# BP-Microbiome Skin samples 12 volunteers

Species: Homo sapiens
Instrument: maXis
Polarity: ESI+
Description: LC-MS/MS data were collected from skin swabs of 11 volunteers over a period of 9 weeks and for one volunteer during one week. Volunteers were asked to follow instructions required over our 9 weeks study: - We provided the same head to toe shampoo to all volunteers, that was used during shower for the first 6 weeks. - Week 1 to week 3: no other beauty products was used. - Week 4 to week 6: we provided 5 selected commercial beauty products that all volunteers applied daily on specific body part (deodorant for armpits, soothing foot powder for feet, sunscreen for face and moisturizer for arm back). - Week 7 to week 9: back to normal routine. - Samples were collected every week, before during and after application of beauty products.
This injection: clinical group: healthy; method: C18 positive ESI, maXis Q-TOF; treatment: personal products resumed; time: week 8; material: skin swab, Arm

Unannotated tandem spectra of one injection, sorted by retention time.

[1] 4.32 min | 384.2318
369.219 45
369.185 39
367.217 39
365.238 66
334.066 34
321.206 31
289.184 48
287.115 46
261.095 21
253.092 56
252.153 32
242.209 45
226.155 56
222.119 47
219.084 37
211.061 100
207.157 49
200.049 30
198.077 46
195.070 52
181.081 44
169.130 38
149.096 34
139.076 43
125.094 49
114.092 47
110.070 66
88.038 45

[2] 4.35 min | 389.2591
373.223 58
369.254 82
369.132 64
364.126 55
359.856 81
355.293 56
351.194 47
351.119 89
346.012 55
335.183 59
314.152 88
303.165 49
301.092 41
300.168 67
283.188 92
282.973 40
239.069 73
219.096 47
218.916 86
215.179 60
209.113 75
208.993 53
185.081 47
183.166 53
181.121 64
171.105 27
121.067 100
109.067 56

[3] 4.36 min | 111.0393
99.015 87
96.019 47
88.024 100
87.002 98

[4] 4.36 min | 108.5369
98.510 100
97.533 54
97.513 62
96.716 22
96.591 30
96.514 37
96.214 32
96.008 77

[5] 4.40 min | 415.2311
415.230 100
413.205 24
401.027 24
395.141 23
382.232 24
381.218 31
379.258 34
361.231 27
358.139 25
354.267 24
317.165 28
297.166 23
288.924 27
258.149 23
253.143 27
235.136 28
217.120 27
213.102 22
209.154 27
196.099 25
192.075 30
177.128 31
168.144 26
167.104 27
161.099 40
154.067 28
133.029 26
128.116 26

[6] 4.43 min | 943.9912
943.991 100
895.296 23
856.416 28
777.410 26
587.081 28
536.282 24
519.316 29
507.501 31
502.163 22
475.179 23
457.094 24
451.484 23
428.033 24
417.256 31
415.195 29
397.171 27
378.197 27
375.110 27
354.136 29
305.173 23
261.102 24
231.075 24
227.140 37
209.076 25
207.069 25
193.126 38
175.078 24
163.078 24

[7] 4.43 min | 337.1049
337.101 100
335.241 15
321.310 22
319.286 43
299.236 25
294.888 26
292.272 25
273.100 26
252.106 15
249.148 38
238.121 40
227.062 46
224.168 29
198.089 33
195.098 39
177.054 18
161.094 42
152.109 37
151.096 35
119.087 25

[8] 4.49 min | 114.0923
114.091 100
97.064 26

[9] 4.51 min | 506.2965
504.275 33
491.110 33
472.328 33
471.254 67
471.209 42
462.310 40
453.248 81
448.262 39
434.845 36
409.053 36
407.238 40
407.169 37
399.286 35
389.087 38
385.199 44
371.136 36
285.071 35
277.221 35
254.181 38
245.142 39
243.181 36
231.124 40
227.125 100
211.113 40
199.100 40
194.998 50
163.109 47
136.121 50

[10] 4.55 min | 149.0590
149.061 100
113.962 46
105.036 46

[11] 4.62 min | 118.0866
118.156 4
118.119 6
118.087 100
117.968 4
117.069 22
116.968 29

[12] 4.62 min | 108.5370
104.881 27
99.528 30
98.510 100
98.010 37
97.515 27

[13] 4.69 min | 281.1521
279.194 55
265.210 40
263.162 34
247.234 38
247.066 34
245.132 40
239.112 61
237.107 35
233.277 54
229.127 44
225.092 100
211.079 59
209.090 71
207.072 44
203.143 40
199.111 73
199.083 46
194.061 34
183.099 18
181.116 27
171.124 44
165.985 44
165.049 40
164.075 35
145.070 71
137.053 35
133.063 38
107.051 67

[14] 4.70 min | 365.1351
363.217 46
349.245 71
349.148 57
349.122 47
348.005 43
347.319 52
329.233 58
328.271 35
306.146 61
301.113 100
295.202 61
293.950 8
289.245 68
286.967 34
263.204 51
261.111 46
254.127 67
232.134 76
191.095 51
171.126 48
151.100 56
140.065 22
121.099 66
89.059 63
82.022 41

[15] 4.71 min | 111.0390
100.016 100
97.025 67
89.007 68
88.025 49
87.002 89
79.015 80
78.872 51

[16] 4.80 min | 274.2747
274.277 100
256.271 10
222.843 2
215.103 17
188.862 21
149.106 12
113.098 17

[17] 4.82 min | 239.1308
239.128 37
227.073 18
213.085 28
195.125 33
189.072 40
183.176 15
179.059 38
163.079 47
151.135 9
105.033 100

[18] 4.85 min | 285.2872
267.153 48
251.235 23
248.254 34
240.233 100
230.894 44
229.220 27
217.090 58
196.935 46
185.111 39
181.132 54
173.077 52
143.995 40
131.101 35
90.977 48
80.949 60

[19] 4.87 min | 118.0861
118.088 100
101.063 29

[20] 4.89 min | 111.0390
111.036 50
107.883 45
100.029 54
97.027 100
87.004 52

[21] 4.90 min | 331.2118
329.266 22
316.266 15
314.226 23
314.188 31
313.244 28
313.200 22
302.930 22
297.200 17
296.186 38
290.883 21
280.198 31
261.925 27
198.083 9
189.120 21
181.122 18
171.100 31
163.144 20
150.062 23
149.059 100
148.851 9
143.104 17
125.098 21
105.030 28
93.069 29

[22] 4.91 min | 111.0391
108.538 54
104.350 5
99.532 100
99.015 67
98.512 47
97.033 41
90.524 58
89.504 58

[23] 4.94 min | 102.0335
99.532 38
97.527 56
88.823 41
88.024 100
79.017 56

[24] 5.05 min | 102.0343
97.029 100
88.021 60

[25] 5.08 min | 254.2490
239.142 46
237.140 19
229.877 25
227.131 100
217.199 29
209.125 13
194.113 55
177.165 38
176.969 49
151.142 50
143.087 29
135.114 56
125.029 65
107.046 38

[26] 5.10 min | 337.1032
335.299 65
335.212 63
335.179 38
335.139 48
320.292 48
319.207 46
276.189 67
257.255 77
252.893 42
249.098 33
242.970 47
237.097 61
229.160 62
203.066 49
155.113 100

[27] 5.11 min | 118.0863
118.123 18
118.086 100
116.964 22

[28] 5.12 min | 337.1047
337.109 100
335.212 30
317.296 26
317.197 34
316.100 40
308.166 51
301.209 25
299.996 49
299.294 61
293.192 43
278.895 41
263.891 22
262.150 46
238.830 41
205.903 54
201.105 65
191.013 62
151.092 64
137.085 29
115.043 54
105.068 45

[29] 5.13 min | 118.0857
118.085 100
98.957 21

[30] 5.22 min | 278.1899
261.217 100
261.160 66
261.106 78
240.905 51
238.928 70
233.132 75
221.903 9
218.108 75
203.137 75
201.055 79
187.959 60
178.079 79
176.964 63
174.949 54
149.043 16
149.019 75
147.115 88
105.066 90
91.050 87

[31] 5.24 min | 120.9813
120.981 29
102.972 26
99.532 100
90.523 37
84.961 34
81.519 30

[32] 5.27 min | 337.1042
337.109 100
335.277 25
335.226 22
321.973 6
320.918 21
320.007 32
319.278 25
319.182 22
313.012 31
304.204 24
297.046 23
279.015 28
258.104 32
224.946 24
217.161 24
213.114 30
183.125 16
183.104 24
177.094 29
151.111 32
141.071 24
133.088 33
122.887 17

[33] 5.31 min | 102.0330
97.027 27
91.027 51
88.022 100
82.022 57

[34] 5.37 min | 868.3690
757.436 7
729.731 8
688.696 7
610.202 9
599.076 8
561.956 7
534.855 8
523.205 7
504.915 9
503.005 8
495.149 7
494.084 8
472.146 8
465.251 7
455.179 12
454.267 9
454.172 30
453.232 8
453.166 100
451.158 9
437.194 24
393.314 13
390.751 8
368.780 9
290.250 9
268.265 8
177.058 11
149.094 8

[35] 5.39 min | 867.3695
867.367 33
864.544 16
659.107 18
615.724 18
599.266 20
596.981 16
543.190 16
506.153 17
473.201 14
455.164 15
454.225 15
454.172 25
453.169 100
450.243 19
441.198 17
438.190 18
413.864 16
412.304 15
393.318 27
383.122 20
369.090 17
352.201 16
305.096 18
234.104 16
209.079 17
195.120 23
177.057 25
151.074 16

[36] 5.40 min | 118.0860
118.088 100
117.724 15
117.146 12

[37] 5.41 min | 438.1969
438.200 100
436.335 13
436.292 18
431.288 22
422.004 15
394.845 17
388.781 16
373.918 17
372.247 14
349.248 15
345.207 12
341.917 15
335.165 13
303.127 19
299.170 15
293.221 15
289.197 19
259.159 12
258.922 26
258.050 17
251.198 20
230.173 19
215.944 22
184.959 15
174.154 18
159.122 25
154.094 17
125.098 30

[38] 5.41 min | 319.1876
319.190 45
317.183 81
302.158 86
301.292 38
300.285 95
300.117 70
283.288 75
283.191 88
282.283 86
270.978 31
270.275 70
268.181 77
268.139 70
265.181 100
215.063 58
166.126 50
123.116 91

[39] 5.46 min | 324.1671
324.165 26
322.202 20
307.197 27
303.124 27
288.964 26
277.137 24
267.267 27
265.253 21
259.105 21
255.193 25
254.134 23
228.111 20
227.113 22
224.115 22
203.106 23
201.091 32
191.112 22
190.102 21
189.127 26
179.070 23
177.087 26
176.083 100
171.064 25
165.100 27
160.089 29
147.084 29
133.068 30
79.050 30

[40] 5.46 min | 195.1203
167.069 75
163.078 58
158.967 72
152.964 62
149.060 61
135.045 91
131.953 58
131.103 29
121.034 75
99.998 100

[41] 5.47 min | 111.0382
111.041 75
97.030 78
88.023 83
87.004 100

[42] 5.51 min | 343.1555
341.259 25
327.302 20
326.305 28
324.894 16
309.286 26
308.352 24
308.293 100
306.271 20
290.284 28
288.262 23
278.283 41
273.944 35
272.000 19
265.220 22
242.246 23
240.230 28
225.223 40
224.243 22
221.814 25
221.149 22
219.143 19
218.905 24
198.248 26
195.996 30
188.112 22
140.067 19
95.082 23
85.095 19

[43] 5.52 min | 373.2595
373.260 100
336.264 24
331.216 36
313.201 27
312.147 52
304.197 49
295.188 49
276.265 31
245.826 5
232.216 5
210.943 5
192.108 48
181.949 41
167.217 53
165.156 52
132.104 35
129.051 35
90.974 41

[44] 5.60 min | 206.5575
201.912 24
195.051 62
160.988 34
106.112 13
106.037 22
105.033 100
99.044 27
95.045 27

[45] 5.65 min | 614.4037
612.532 42
612.413 44
611.332 39
598.230 61
596.437 46
595.426 47
584.693 40
569.132 54
517.310 48
502.140 40
417.292 55
411.235 42
395.264 45
388.213 41
373.084 60
337.270 37
311.126 43
301.185 49
300.288 97
282.312 70
282.276 100
261.108 39
245.151 51
243.104 46
231.129 56
193.126 50
137.116 38
93.069 45

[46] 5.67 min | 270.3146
270.319 100
252.273 28
242.292 16
228.917 19
227.106 14
210.023 28
189.119 26
167.153 27
161.036 6
158.185 22
149.019 10
127.114 27
95.086 26
80.946 24

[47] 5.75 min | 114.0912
114.093 100
98.361 3
91.543 22

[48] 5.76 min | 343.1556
341.053 33
326.013 33
321.150 35
314.166 47
306.250 28
284.987 42
284.055 38
282.974 41
275.110 35
216.915 39
165.131 41
163.075 100
133.100 50
124.985 5
118.948 34
83.886 61

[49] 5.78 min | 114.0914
114.092 100
83.055 17

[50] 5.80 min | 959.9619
959.964 100
957.972 19
939.554 19
919.981 20
917.282 18
850.468 21
829.531 20
780.111 26
767.690 16
735.057 22
716.149 19
607.970 16
598.600 25
598.303 17
572.857 23
567.048 24
560.793 16
531.028 17
458.757 16
447.026 21
400.987 18
394.028 17
378.889 17
371.174 18
339.202 19
295.896 19
285.185 18
135.003 17

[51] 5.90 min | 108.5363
107.015 34
98.512 100
98.014 28
92.367 3
88.812 3
